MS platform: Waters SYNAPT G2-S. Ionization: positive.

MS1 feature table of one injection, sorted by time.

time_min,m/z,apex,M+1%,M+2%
9.32,265.139,4.5e2,-,-
9.34,112.050,1.4e3,-,-
9.34,347.154,1.3e3,-,-
9.34,180.102,1.3e3,19,-
9.34,269.113,4.5e2,-,-
9.36,833.238,1.8e3,-,-
9.36,262.103,1.1e3,-,-
9.36,319.124,9.4e2,-,-
9.36,321.077,7.3e2,-,-
9.36,152.034,5.1e2,-,-
9.36,263.079,4.4e2,-,-
9.38,319.126,9.8e2,-,-
9.38,301.114,5.6e2,-,-
9.38,185.056,5.2e2,-,-
9.39,245.057,6.1e2,-,-
9.44,287.966,4.6e2,-,-
9.46,189.086,5.9e2,-,-
9.46,293.168,4.6e2,-,-
9.47,182.081,2.3e3,10,-
9.47,138.055,1.3e3,-,-
9.47,268.165,1.2e3,-,-
9.47,361.208,7.1e2,-,-
9.47,285.052,7.1e2,-,-
9.47,248.112,6.4e2,-,-
9.47,540.166,5.6e2,-,-
9.47,165.055,5.2e2,-,-
9.47,325.114,5.0e2,-,-
9.49,410.164,2.1e3,17,-
9.49,200.037,1.3e3,-,-
9.49,257.058,1.1e3,-,-
9.49,264.053,1.0e3,-,-
9.49,303.065,1.0e3,-,-
9.49,321.074,8.4e2,-,-
9.49,218.048,6.1e2,-,-
9.49,458.128,5.6e2,-,-
9.49,275.070,5.4e2,-,-
9.51,210.112,1.4e3,-,-
9.51,160.060,1.4e3,-,-
9.51,124.039,1.0e3,-,-
9.51,273.118,9.9e2,-,-
9.51,369.041,6.5e2,-,-
9.51,263.098,6.4e2,-,-
9.53,186.022,2.1e3,-,-
9.53,656.294,7.6e2,-,-
9.53,749.280,6.2e2,28,-
9.53,135.029,5.5e2,-,-
9.53,478.106,4.9e2,-,-
9.54,273.144,8.7e2,-,-
9.56,307.059,1.3e3,-,-
9.56,336.894,9.8e2,-,-
9.56,249.083,5.5e2,-,-
9.58,416.859,2.4e3,-,-
9.58,289.048,1.6e3,19,-
9.58,182.987,1.1e3,-,-
9.58,249.144,1.1e3,-,-
9.58,271.038,6.4e2,-,-
9.58,533.217,5.7e2,-,-
9.58,256.927,5.6e2,-,-
9.58,355.063,4.5e2,-,-
9.59,243.043,2.0e3,-,-
9.59,308.097,1.4e3,-,-
9.59,672.195,8.0e2,41,-
9.59,214.016,7.7e2,-,-
9.59,158.951,7.4e2,-,-
9.59,277.138,6.1e2,-,-
9.59,454.815,5.1e2,-,-
9.61,290.086,2.3e3,-,-
9.61,688.169,1.2e3,25,-
9.61,470.149,7.9e2,30,-
9.61,283.138,7.4e2,-,-
9.61,167.034,7.0e2,-,-
9.61,197.043,5.5e2,-,-
9.61,483.120,4.6e2,-,-
9.63,462.182,4.8e2,-,-
9.63,248.078,4.7e2,-,-
9.65,128.034,2.3e3,-,-
9.65,656.295,1.7e3,56,-
9.65,146.044,1.2e3,-,-
9.65,249.082,1.2e3,-,-
9.65,819.285,1.1e3,-,-
9.65,100.039,8.5e2,-,-
9.65,835.237,7.9e2,-,-
9.66,304.161,2.0e3,16,-
9.66,348.139,1.8e3,34,-
9.66,314.036,5.3e2,-,-
9.66,302.947,4.9e2,-,-
9.66,398.067,4.6e2,-,-
9.68,526.125,2.6e3,-,-
9.68,205.154,2.0e3,18,-
9.68,495.097,7.4e2,-,-
9.68,270.010,4.9e2,-,-
9.68,499.114,4.5e2,-,-
9.71,327.032,6.5e2,-,-
9.73,296.098,1.5e3,-,-
9.73,394.074,1.4e3,-,-
9.73,238.038,1.2e3,-,-
9.73,313.016,1.1e3,-,-
9.73,834.248,7.4e2,-,-
9.73,278.087,6.2e2,-,-
9.73,507.061,5.6e2,-,-
9.73,298.052,4.9e2,-,-
9.73,284.120,4.7e2,-,-
9.74,199.108,9.8e2,-,-
9.74,835.238,8.0e2,50,-
9.74,335.155,6.9e2,-,-
9.74,221.012,5.1e2,-,-
9.76,289.149,1.0e3,-,-
9.76,204.032,8.7e2,-,-
9.76,245.112,6.6e2,-,-
9.76,810.374,5.6e2,-,-
9.78,534.098,2.1e3,-,-
9.78,834.228,7.2e2,-,-
9.78,192.050,6.5e2,-,-
9.78,459.475,4.8e2,-,-
9.79,341.047,2.4e3,11,-
9.79,832.239,2.1e3,-,-
9.79,250.037,1.3e3,-,-
9.79,206.045,1.1e3,-,-
9.79,349.135,8.8e2,-,-
9.79,616.256,8.8e2,23,-
9.79,189.134,8.2e2,-,-
9.79,208.170,5.3e2,-,-
9.79,152.034,4.8e2,-,-
9.79,762.223,4.7e2,-,-
9.79,251.161,4.6e2,-,-
9.81,576.756,8.1e2,-,-
9.81,170.081,7.2e2,-,-
9.81,515.537,6.1e2,-,-
9.81,454.153,5.2e2,-,-
9.83,394.074,1.9e3,18,-
9.83,126.055,1.8e3,-,-
9.83,491.087,1.6e3,29,-
9.83,507.060,1.5e3,-,-
9.83,289.152,1.0e3,-,-
9.83,687.200,7.3e2,-,-
9.85,276.155,8.2e2,-,-
9.85,472.143,7.4e2,-,-
9.85,761.212,6.8e2,-,-
9.85,277.149,5.2e2,-,-
9.85,248.139,4.8e2,-,-
9.86,156.066,1.0e3,-,-
9.86,685.349,6.5e2,-,-
9.86,313.139,6.2e2,-,-
9.86,112.051,4.5e2,-,-
9.88,205.118,2.6e3,-,-
9.88,284.331,1.1e3,-,-
9.88,833.251,9.7e2,-,-
9.88,219.133,8.0e2,-,-
9.88,223.144,7.7e2,-,-
9.88,197.140,6.3e2,-,-
9.88,123.055,6.2e2,-,-
9.88,142.086,6.1e2,-,-
9.88,253.155,5.5e2,-,-
9.88,561.190,4.6e2,-,-
9.90,387.000,1.1e3,-,-
9.90,496.129,7.3e2,-,-
9.90,192.050,7.0e2,-,-
9.90,205.034,6.9e2,-,-
9.90,130.050,6.7e2,-,-
9.90,241.083,5.4e2,-,-
9.90,259.092,5.3e2,-,-
9.90,235.129,5.3e2,-,-
9.91,136.931,5.2e2,-,-
9.93,460.962,1.9e3,-,-
9.93,328.957,1.8e3,-,-
9.93,393.982,1.4e3,-,-
9.93,186.992,1.3e3,-,-
9.93,386.987,8.2e2,-,-
9.93,124.991,8.1e2,-,-
9.93,460.954,6.4e2,-,-
9.93,637.320,5.8e2,-,-
9.93,636.816,4.6e2,-,-
9.95,652.981,2.3e3,-,-
9.95,845.006,1.8e3,28,-
9.95,317.018,1.5e3,-,-
9.95,433.992,1.3e3,-,-
9.95,361.007,1.3e3,-,-
9.95,542.952,1.3e3,-,-
9.95,438.979,9.9e2,-,-
9.95,129.018,9.0e2,-,-
9.95,201.956,7.5e2,-,-
9.95,326.994,6.3e2,-,-
9.95,318.998,6.0e2,-,-
9.95,139.003,5.4e2,-,-
9.95,210.061,4.9e2,-,-
9.95,168.981,4.6e2,-,-
9.98,734.982,1.7e3,26,25
9.98,540.988,6.4e2,-,-
9.98,291.001,5.6e2,-,-
9.99,533.000,2.0e3,82,-
9.99,427.002,1.8e3,-,-
9.99,599.057,1.6e3,19,20
9.99,436.988,1.6e3,56,-
9.99,303.019,1.1e3,-,-
9.99,437.987,1.1e3,-,-
9.99,640.005,9.3e2,-,-
9.99,329.990,8.7e2,51,-
9.99,211.045,8.5e2,-,-
9.99,574.501,7.3e2,-,-
9.99,506.008,7.0e2,-,-
9.99,507.008,7.0e2,-,-
9.99,689.986,6.9e2,-,-
9.99,688.988,5.9e2,-,-
9.99,544.986,5.6e2,-,-
9.99,756.961,5.3e2,-,-
9.99,110.015,5.0e2,-,-
9.99,371.490,4.7e2,-,-
9.99,405.097,4.5e2,-,-
10.01,327.019,2.5e3,29,17
10.01,195.050,2.4e3,22,17
10.01,322.002,2.0e3,62,-
10.01,273.045,1.9e3,-,-
10.01,109.013,1.9e3,-,-
10.01,283.029,1.9e3,25,-
10.01,176.019,1.6e3,21,-
10.01,535.997,1.6e3,68,-
10.01,477.987,1.4e3,95,-
10.01,410.990,1.4e3,41,33
10.01,478.987,1.3e3,63,-
10.01,658.974,1.3e3,44,42
10.01,125.026,1.3e3,-,-
10.01,728.023,1.2e3,76,-
10.01,230.990,1.1e3,-,-
10.01,148.024,1.1e3,-,-
10.01,680.997,1.1e3,98,-
10.01,210.025,9.6e2,-,-
10.01,575.003,9.4e2,92,-
10.01,143.032,9.3e2,-,-
10.01,739.008,8.3e2,103,-
10.01,339.004,8.2e2,-,-
10.01,153.003,7.8e2,-,-
10.01,186.031,7.5e2,-,-
10.01,633.974,7.4e2,75,-
10.01,641.000,7.0e2,-,-
10.01,168.033,6.6e2,-,-
10.01,371.989,6.1e2,-,-
10.01,756.952,6.1e2,-,-
10.01,543.985,6.0e2,64,-
10.01,746.999,5.8e2,71,-
10.01,309.010,5.8e2,-,-
10.01,221.029,5.7e2,-,-
10.01,197.009,5.7e2,-,-
10.01,548.948,4.7e2,-,-
10.01,177.999,4.5e2,-,-
10.03,430.499,2.2e3,-,-
10.03,141.040,2.0e3,-,-
10.03,741.974,1.9e3,-,-
10.03,419.014,1.9e3,33,-
10.03,296.995,1.8e3,28,37
10.03,127.024,1.7e3,-,-
10.03,681.998,1.7e3,54,-
10.03,536.999,1.6e3,48,-
10.03,632.010,1.6e3,104,-
10.03,323.001,1.4e3,37,-
10.03,729.024,1.4e3,67,-
10.03,126.022,1.2e3,-,-
10.03,195.032,1.1e3,-,-
10.03,257.014,1.0e3,-,-
10.03,585.986,1.0e3,53,-
10.03,192.014,9.2e2,-,-
10.03,634.974,8.5e2,70,-
10.03,125.008,7.9e2,-,-
10.03,250.980,7.9e2,-,-
10.03,265.019,7.6e2,-,-
10.03,357.015,7.3e2,-,-
10.03,584.988,7.1e2,88,-
10.03,691.985,6.5e2,122,-
10.03,196.993,6.2e2,-,-
10.03,196.028,6.0e2,-,-
10.03,185.042,6.0e2,-,-
10.03,241.019,5.9e2,-,-
10.03,142.035,5.7e2,-,-
10.03,426.976,5.7e2,-,-
10.03,167.056,5.6e2,-,-
10.03,450.981,5.5e2,-,-
10.03,168.050,5.3e2,-,-
10.03,432.998,5.0e2,-,-
10.03,621.527,4.9e2,-,-
10.03,206.991,4.8e2,-,-
10.03,736.012,4.6e2,-,-
10.05,740.972,2.4e3,-,-
10.05,195.014,1.7e3,-,-
10.05,742.971,1.6e3,32,-
10.05,101.008,1.6e3,-,-
10.05,274.042,9.8e2,-,-
10.05,167.036,9.0e2,-,-
10.05,169.047,8.8e2,-,-
10.05,140.055,8.2e2,-,-
10.05,143.019,6.9e2,-,-
10.05,466.958,6.7e2,-,-
10.05,489.023,6.5e2,-,-
10.05,184.045,4.8e2,-,-
10.06,161.980,1.3e3,-,-
10.06,624.951,1.2e3,43,-
10.06,180.975,9.5e2,-,-
10.06,143.030,8.4e2,-,-
10.06,507.003,6.1e2,-,-
10.06,838.947,5.6e2,70,72
10.06,294.970,5.6e2,-,-
10.06,187.028,4.9e2,-,-
10.06,816.983,4.9e2,-,-
10.08,389.115,2.4e3,27,20
10.08,431.017,5.1e2,-,-
10.08,724.337,5.1e2,-,-
10.10,116.071,1.7e3,-,-
10.10,230.984,1.6e3,-,-
10.11,158.093,1.6e3,-,-
10.11,410.957,1.3e3,-,-
10.11,684.253,1.1e3,22,-
10.11,432.926,1.1e3,-,-
10.11,761.225,8.0e2,-,-
10.13,400.996,8.8e2,-,-
10.13,130.098,8.6e2,-,-
10.13,325.112,7.2e2,-,-
10.13,318.202,6.3e2,-,-
10.13,216.019,6.0e2,-,-
10.15,125.000,5.9e2,-,-
10.15,223.143,5.0e2,-,-
10.15,460.964,4.6e2,-,-
10.18,273.119,6.8e2,-,-
10.18,241.103,6.5e2,-,-
10.18,572.765,5.2e2,85,-
10.20,245.124,2.0e3,-,-
10.20,333.071,4.8e2,-,-
10.22,356.057,7.2e2,-,-
10.22,539.141,6.4e2,-,-
10.22,332.136,6.1e2,-,-
10.22,662.212,5.0e2,-,-
10.25,751.347,4.7e2,64,-
10.26,695.339,1.1e3,87,-
10.26,228.123,7.7e2,-,-
10.26,210.112,7.0e2,-,-
10.26,146.081,4.7e2,-,-
10.28,429.111,1.9e3,31,21
10.28,180.102,1.4e3,-,-
10.28,193.133,7.7e2,-,-
10.28,687.201,7.6e2,-,-
10.28,176.107,6.9e2,-,-
10.30,110.060,1.2e3,-,-
10.30,715.188,1.0e3,-,-
10.30,212.128,7.7e2,-,-
10.30,179.118,7.7e2,-,-
10.30,525.160,7.0e2,-,-
10.30,485.197,5.6e2,-,-
10.30,238.108,5.2e2,-,-
10.31,249.071,9.8e2,-,-
10.31,256.137,8.7e2,-,-
10.31,164.107,8.5e2,-,-
10.31,194.118,8.0e2,24,-
10.31,230.139,6.8e2,-,-
10.31,208.097,6.7e2,-,-
10.31,211.105,5.1e2,-,-
10.31,241.106,4.6e2,-,-
10.33,246.133,1.4e3,-,-
10.33,524.162,1.1e3,-,-
10.33,256.118,9.1e2,-,-
10.33,237.123,8.3e2,-,-
10.33,639.293,7.7e2,41,19
10.33,274.128,4.7e2,-,-
10.33,148.111,4.5e2,-,-
10.35,331.133,1.6e3,23,24
10.35,457.202,5.6e2,-,-
10.35,716.190,5.5e2,59,-
10.37,299.146,5.5e2,-,-
10.38,267.134,4.6e2,-,-
10.40,631.308,5.5e2,-,-
10.42,252.134,2.1e3,19,-
10.42,144.138,1.3e3,-,-
10.42,233.150,9.0e2,-,-
10.42,292.066,7.5e2,-,-
10.43,691.208,6.3e2,-,-
10.43,598.281,5.3e2,31,-
10.45,666.244,1.3e3,19,-
10.47,787.173,1.4e3,-,-
10.47,301.151,6.7e2,-,-
10.47,191.165,6.4e2,-,-
10.47,361.109,5.3e2,-,-
10.47,611.183,5.2e2,-,-
10.47,612.181,4.6e2,-,-
10.49,430.198,1.2e3,36,-
10.51,389.131,1.2e3,-,-
10.51,560.265,6.3e2,-,-
10.53,667.229,1.3e3,-,-
10.53,260.196,1.3e3,13,-
10.53,114.091,4.9e2,-,-
10.55,209.128,1.1e3,-,-
10.55,649.218,5.7e2,-,-
10.55,317.151,5.1e2,-,-
10.55,307.105,5.0e2,-,-
10.57,171.149,2.0e3,13,-
10.57,289.091,6.6e2,-,-
10.57,127.039,5.8e2,-,-
10.57,337.170,5.5e2,-,-
10.58,145.050,1.7e3,10,-
10.58,499.223,7.8e2,-,-
10.58,307.100,7.1e2,-,-
10.58,617.240,6.8e2,-,-
10.58,527.150,4.9e2,-,-
10.58,372.187,4.9e2,-,-
10.60,159.113,1.5e3,-,-
